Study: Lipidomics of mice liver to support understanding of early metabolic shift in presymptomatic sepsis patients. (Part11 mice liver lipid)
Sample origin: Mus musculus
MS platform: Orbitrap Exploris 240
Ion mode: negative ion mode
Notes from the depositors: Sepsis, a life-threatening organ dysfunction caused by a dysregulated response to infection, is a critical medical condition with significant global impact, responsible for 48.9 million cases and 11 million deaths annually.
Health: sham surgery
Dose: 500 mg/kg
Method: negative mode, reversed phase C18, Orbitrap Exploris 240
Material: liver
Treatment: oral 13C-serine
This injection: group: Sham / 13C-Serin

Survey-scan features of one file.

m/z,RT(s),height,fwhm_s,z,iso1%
215.868,507,3.2e5,27,-,-
249.978,507,3.0e5,3,-,-
838.491,507,2.3e5,9,1,51
502.138,507,2.2e5,28,-,-
217.866,507,2.1e5,36,-,-
239.949,507,2.1e5,4,-,-
229.921,507,1.9e5,32,-,-
225.897,507,1.8e5,3,-,-
748.309,507,1.8e5,8,-,-
1000.438,507,1.8e5,9,1,49
750.306,507,1.6e5,7,1,47
492.109,507,1.6e5,32,-,-
200.859,507,1.4e5,11,-,-
504.135,507,1.4e5,28,-,-
231.918,507,1.1e5,39,-,-
212.911,507,1.1e5,29,-,-
263.889,507,1.1e5,77,-,-
758.338,507,1.0e5,9,1,60
885.450,507,9.3e4,7,1,79
271.921,507,9.2e4,11,-,-
241.946,507,9.0e4,5,-,-
274.960,507,8.7e4,36,-,-
999.437,507,8.5e4,8,-,-
944.422,507,8.4e4,10,-,-
220.814,507,7.3e4,32,-,-
227.894,507,7.1e4,8,-,-
945.491,507,7.0e4,10,-,-
927.456,507,6.0e4,8,-,-
522.195,507,5.7e4,9,-,-
855.594,508,1.9e5,13,1,36
261.892,508,1.5e5,81,-,-
854.507,508,1.4e5,10,-,-
928.438,508,9.7e4,11,1,65
888.456,508,6.3e4,8,1,60
860.469,508,1.4e5,10,1,49
954.441,508,6.8e4,12,-,-
996.429,508,6.4e4,12,1,75
259.816,508,6.3e4,47,-,-
955.452,509,7.0e4,10,-,-
772.528,510,3.2e5,10,1,47
257.819,510,1.5e5,52,-,-
866.591,513,7.2e4,13,1,66
255.822,514,1.4e5,49,-,-
638.834,516,8.6e4,32,-,-
321.904,516,8.6e4,53,-,-
232.915,516,7.2e4,31,-,-
368.889,517,5.7e4,32,-,-
200.859,518,1.8e5,3,-,-
294.885,518,1.2e5,72,-,-
812.581,518,1.8e5,12,1,51
894.481,519,9.3e4,14,1,54
832.510,520,1.5e5,12,1,50
962.468,520,6.0e4,11,1,55
878.591,522,2.7e5,10,1,58
752.523,522,1.6e5,9,1,45
205.840,523,3.0e5,49,-,-
207.837,523,2.9e5,53,-,-
352.854,523,1.1e5,3,-,-
303.939,523,1.1e5,28,-,-
209.834,523,1.0e5,47,-,-
361.889,523,8.9e4,3,-,-
228.846,523,8.5e4,39,-,-
219.892,523,7.7e4,28,-,-
242.898,523,6.7e4,45,-,-
218.817,523,6.6e4,44,-,-
252.927,523,6.4e4,26,-,-
225.799,523,6.4e4,3,-,-
221.889,523,5.8e4,51,-,-
884.562,526,1.7e5,10,1,55
709.551,526,1.0e5,9,1,38
502.859,527,1.3e5,51,-,-
508.876,527,1.3e5,49,-,-
946.532,527,9.7e4,9,1,49
767.537,527,8.9e4,16,1,34
839.599,528,1.1e5,12,1,28
200.859,529,1.2e5,6,-,-
1014.519,529,6.3e4,10,-,-
297.869,529,5.8e4,46,-,-
838.596,530,2.3e5,11,-,-
887.565,530,1.9e5,9,1,49
310.931,531,1.9e5,89,1,9
576.863,532,8.8e4,32,-,-
790.499,536,1.9e5,9,1,47
920.457,536,9.7e4,9,1,48
226.966,536,8.4e4,47,-,-
852.470,537,1.3e5,10,1,60
295.043,537,5.9e4,27,-,-
842.591,538,1.3e5,12,1,76
1085.128,538,1.1e5,11,-,-
495.244,538,7.6e4,16,-,-
858.486,538,7.1e4,11,1,52
922.578,538,6.6e4,9,1,54
203.082,538,7.6e4,11,-,-
788.579,538,7.3e4,7,-,-
203.074,538,7.1e4,11,-,-
467.190,538,6.5e4,17,-,-
300.013,538,5.7e4,14,-,-
931.557,539,1.6e5,11,-,-
1031.547,539,1.0e5,11,-,-
1069.515,539,7.3e4,9,-,-
1020.520,539,7.2e4,11,1,68
1014.505,539,6.9e4,11,1,68
318.023,539,6.3e4,18,-,-
503.140,539,5.9e4,10,-,-
936.550,540,2.6e5,10,1,51
992.571,540,1.5e5,11,1,64
1078.542,540,1.4e5,12,1,44
1206.496,540,1.2e5,12,-,-
1086.129,540,1.2e5,9,1,93
1067.514,540,1.1e5,11,-,-
1004.537,540,1.0e5,11,1,76
1040.567,540,9.6e4,11,1,53
348.984,540,9.1e4,7,-,-
1134.498,540,8.1e4,13,1,72
201.071,540,7.3e4,11,-,-
1011.558,540,7.3e4,10,-,-
1094.515,540,6.4e4,11,1,73
1196.464,540,5.9e4,11,-,-
297.003,540,5.7e4,21,-,-
1144.525,540,2.7e5,11,1,56
962.553,540,2.0e5,10,1,75
895.582,540,2.0e5,11,1,47
203.087,540,1.4e5,14,-,-
512.166,540,1.3e5,10,-,-
465.247,540,1.2e5,17,1,29
1212.515,540,1.0e5,12,-,-
1012.570,540,9.8e4,11,-,-
728.108,540,9.1e4,8,1,71
1274.484,540,8.6e4,12,-,-
1021.199,540,8.5e4,12,-,-
1026.529,540,7.9e4,10,-,-
1025.535,540,7.3e4,9,-,-
1082.490,540,6.3e4,9,1,80
1023.198,540,5.8e4,13,1,70
225.897,541,2.6e5,3,-,-
231.932,541,2.0e5,11,-,-
1138.508,541,1.5e5,12,1,71
241.946,541,1.3e5,3,-,-
313.968,541,1.2e5,3,-,-
271.921,541,1.1e5,10,-,-
239.903,541,1.1e5,7,-,-
208.977,541,1.1e5,16,-,-
227.894,541,9.6e4,5,-,-
205.988,541,9.3e4,3,-,-
1137.505,541,9.2e4,7,-,-
307.937,541,8.8e4,4,-,-
1065.524,541,7.8e4,4,-,-
626.252,541,6.9e4,5,-,-
907.207,541,6.8e4,8,-,-
1070.520,541,6.7e4,5,1,41
522.195,541,6.4e4,13,-,-
299.919,541,6.4e4,7,-,-
1199.475,541,6.2e4,7,-,-
998.525,542,1.5e5,11,1,62
1082.554,542,1.4e5,11,1,101
964.565,542,8.9e4,9,-,-
1025.160,542,7.0e4,8,1,100
817.157,542,3.0e5,8,1,74
930.553,542,2.9e5,11,-,-
870.562,542,2.5e5,11,1,58
1010.555,542,2.0e5,11,-,-
882.604,542,2.0e5,10,-,-
491.359,542,1.8e5,12,-,-
727.108,542,1.3e5,8,-,-
1066.512,542,1.2e5,12,-,-
1030.538,542,1.2e5,10,-,-
878.704,542,1.0e5,9,-,-
1207.499,542,9.1e4,13,-,-
821.514,542,8.9e4,9,-,-
909.206,542,8.4e4,7,-,-
1060.560,542,8.4e4,8,1,75
1092.510,542,8.2e4,9,1,98
932.558,542,7.2e4,9,-,-
953.536,542,6.9e4,7,-,-
1160.497,542,6.8e4,11,1,85
945.184,542,6.0e4,12,1,68
1275.485,542,5.9e4,11,-,-
1213.517,542,5.8e4,12,-,-
908.209,543,7.5e4,7,-,-
1022.200,543,7.5e4,12,-,-
1108.551,543,7.1e4,9,-,-
1068.510,543,6.4e4,12,-,-
882.480,544,9.3e4,8,1,61
1016.573,544,9.2e4,11,-,-
318.937,544,6.0e4,11,-,-
791.542,544,1.4e5,9,-,-
820.511,544,1.4e5,10,-,-
212.946,544,8.9e4,11,-,-
492.361,544,6.9e4,10,-,-
728.524,545,6.2e4,12,1,67
766.539,546,2.5e5,11,1,64
846.547,548,2.2e5,11,1,53
908.517,548,1.2e5,10,1,48
914.536,548,7.2e4,11,1,51
904.606,548,2.1e5,11,1,59
838.558,548,1.2e5,9,1,51
976.505,548,8.8e4,11,1,45
816.517,549,6.1e4,14,-,-
299.866,549,5.8e4,32,-,-
372.901,550,1.9e5,92,-,-
248.900,552,1.2e5,95,-,-
288.936,554,2.4e5,105,-,-
570.846,554,1.2e5,23,-,-
378.918,555,1.6e5,27,-,-
446.906,555,6.3e4,22,-,-
368.889,555,6.0e4,15,-,-
440.889,556,2.5e5,23,-,-
220.814,557,6.1e4,18,-,-
430.859,558,6.2e4,19,-,-
791.542,559,2.2e5,9,-,-
342.051,559,6.6e4,15,-,-
922.578,559,5.7e4,10,-,-
300.902,560,6.3e4,20,-,-
826.338,561,1.3e5,8,-,-
200.859,561,6.8e4,4,-,-
824.340,563,9.7e4,10,1,52
834.370,563,9.4e4,7,1,54
700.479,563,6.1e4,13,-,-
460.104,563,6.0e4,18,-,-
827.341,563,5.9e4,5,-,-
740.523,564,1.9e5,10,1,40
821.500,564,1.3e5,10,1,65
993.499,564,9.9e4,15,-,-
698.513,564,9.9e4,10,1,60
271.921,564,9.3e4,23,-,-
869.480,564,7.0e4,12,1,83
300.003,564,6.7e4,20,-,-
1008.474,564,1.2e5,14,-,-
1019.504,564,1.1e5,14,-,-
1018.494,564,1.0e5,15,-,-
1061.486,564,8.7e4,13,-,-
1024.511,564,8.0e4,14,-,-
1128.469,564,7.3e4,11,-,-
1132.479,565,2.1e5,13,1,55
271.007,565,2.0e5,24,-,-
940.490,565,1.1e5,12,-,-
1063.489,565,8.9e4,11,-,-
1201.469,565,7.3e4,14,-,-
1064.491,566,2.7e5,11,-,-
924.509,566,2.6e5,12,1,62
918.555,566,2.5e5,11,1,61
992.493,566,2.0e5,13,-,-
753.512,566,1.7e5,11,1,59
797.551,566,1.6e5,11,1,27
1034.537,566,9.0e4,10,-,-
1076.461,566,8.4e4,12,-,-
1122.451,566,7.4e4,13,1,68
1102.525,566,7.2e4,10,-,-
954.506,566,6.8e4,13,1,69
203.978,566,6.7e4,24,-,-
1268.454,566,6.5e4,13,-,-
1048.514,566,6.4e4,17,-,-
1070.508,566,3.4e5,14,1,55
888.537,566,2.9e5,11,1,75
825.473,566,2.8e5,11,1,61
966.549,566,1.5e5,11,-,-
930.520,566,1.5e5,13,1,70
951.519,566,9.2e4,10,-,-
1085.128,566,8.8e4,7,1,86
347.020,566,8.0e4,9,-,-
987.546,566,7.9e4,12,1,70
950.508,566,7.3e4,10,-,-
1154.469,566,5.8e4,12,-,-
956.523,567,1.9e5,12,1,70
863.537,567,1.8e5,13,1,83
1138.498,567,1.3e5,14,1,65
1060.482,567,1.3e5,14,-,-
1200.467,567,1.1e5,15,-,-
998.509,567,6.4e4,15,-,-
1025.518,567,6.2e4,14,-,-
821.565,568,3.3e5,11,1,43
857.541,568,2.5e5,11,-,-
1065.494,568,1.3e5,11,1,77
728.108,568,1.0e5,11,1,72
744.555,568,8.0e4,10,-,-
941.495,568,7.4e4,11,-,-
1116.503,568,6.3e4,20,-,-
1054.465,568,5.8e4,23,-,-
701.475,568,5.7e4,7,-,-
796.548,568,3.1e5,12,-,-
936.539,568,2.5e5,13,1,31
804.476,568,1.6e5,11,-,-
1009.546,568,1.6e5,11,1,57
946.503,568,1.1e5,11,1,70
699.476,568,9.6e4,11,-,-
967.554,568,8.8e4,10,-,-
300.013,568,7.1e4,24,-,-
1262.436,568,6.5e4,16,1,64
836.368,568,6.1e4,11,-,-
843.591,568,5.9e4,11,-,-
995.501,569,1.0e5,12,-,-
211.949,569,1.0e5,17,-,-
1086.482,569,1.0e5,13,1,73
1194.447,569,7.9e4,9,-,-
981.137,569,7.8e4,7,-,-
971.109,569,6.7e4,8,-,-
922.150,569,6.0e4,9,-,-
727.108,570,1.4e5,13,-,-
875.571,570,1.3e5,12,1,36
313.054,570,9.8e4,59,-,-
1009.478,570,6.6e4,13,-,-
907.207,570,1.6e5,9,1,58
945.183,570,1.2e5,9,1,60
933.216,570,7.2e4,10,1,75
980.134,571,9.7e4,7,-,-
982.134,571,9.5e4,9,1,77
818.567,571,7.9e4,12,-,-
821.155,571,7.0e4,11,-,-
760.528,571,6.2e4,7,-,-
965.211,572,9.7e4,8,1,44
943.184,572,9.6e4,10,1,87
921.150,572,6.1e4,12,-,-
970.108,572,5.9e4,7,-,-
1021.200,572,1.2e5,9,1,103
909.206,572,9.4e4,13,-,-
972.106,572,7.6e4,8,-,-
316.887,572,5.8e4,10,-,-
977.171,573,6.0e4,11,1,87
255.822,574,9.3e4,10,-,-
257.819,574,8.9e4,8,-,-
494.106,574,8.5e4,9,-,-
913.582,574,5.8e4,6,1,64
297.869,575,6.7e4,9,-,-
575.482,576,2.0e5,10,-,-
1007.545,577,7.8e4,19,-,-
257.955,577,6.9e4,24,-,-
467.189,577,6.1e4,18,-,-
788.545,577,1.4e5,9,1,44
996.516,577,9.8e4,16,1,82
1027.161,577,7.0e4,5,-,-
1250.484,577,6.8e4,5,-,-
624.479,577,6.1e4,8,-,-
1182.494,578,1.4e5,18,-,-
663.367,578,1.3e5,9,1,57
696.487,578,1.2e5,9,1,50
1020.501,578,9.0e4,15,-,-
495.244,578,8.4e4,24,-,-
225.002,578,7.0e4,24,-,-
522.195,578,6.6e4,18,-,-
1050.455,579,1.9e5,15,1,57
849.501,579,1.6e5,12,-,-
974.522,579,1.5e5,16,-,-
994.501,579,1.4e5,16,-,-
1058.484,579,1.1e5,8,-,-
608.507,579,8.5e4,7,1,38
1044.510,579,7.2e4,18,1,96
754.539,579,7.1e4,15,-,-
1124.460,579,6.7e4,18,-,-
859.608,579,6.0e4,11,-,-
912.549,579,2.3e5,15,-,-
595.488,579,2.3e5,8,1,36
681.427,579,2.1e5,7,1,59
766.539,579,1.8e5,10,1,52
911.486,579,9.5e4,14,-,-
932.467,579,9.4e4,6,-,-
1072.445,579,6.7e4,5,-,-
1025.162,579,6.3e4,6,-,-
249.978,580,3.0e5,5,-,-
231.932,580,3.0e5,13,-,-
671.398,580,2.7e5,8,1,68
661.369,580,2.3e5,8,1,37
229.874,580,2.0e5,26,-,-
512.166,580,1.4e5,36,-,-
977.470,580,9.8e4,5,-,-
621.521,580,8.6e4,5,-,-
988.568,580,8.3e4,13,-,-
265.148,580,7.1e4,18,-,-
507.294,580,6.5e4,24,-,-
203.087,581,3.1e5,11,-,-
874.500,581,1.9e5,12,-,-
203.074,581,1.6e5,9,-,-
1114.507,581,1.4e5,16,1,73
421.226,581,1.2e5,19,-,-
536.504,581,1.1e5,6,-,-
876.514,581,1.0e5,13,-,-
1004.458,581,9.4e4,11,1,89
853.534,581,9.2e4,11,-,-
1069.519,581,8.6e4,14,-,-
576.485,581,8.3e4,7,-,-
981.466,581,7.6e4,12,1,56
922.505,581,2.8e5,12,-,-
990.497,581,1.7e5,15,-,-
1085.129,581,1.3e5,10,1,75
1057.475,581,1.2e5,16,-,-
1058.554,581,1.1e5,18,-,-
937.479,581,8.8e4,9,-,-
1001.535,581,7.6e4,13,-,-
979.461,581,7.2e4,13,-,-
491.359,582,2.9e5,14,-,-
846.562,582,2.6e5,13,-,-
871.581,582,2.1e5,14,-,-
201.071,582,1.5e5,9,-,-
925.587,582,1.2e5,13,-,-
1118.443,582,1.2e5,15,-,-
1016.568,582,9.3e4,18,1,88
915.554,582,7.6e4,14,-,-
676.521,582,6.2e4,7,-,-
888.504,583,3.4e5,11,1,47
952.512,583,2.6e5,11,1,73
938.553,583,2.3e5,14,1,68
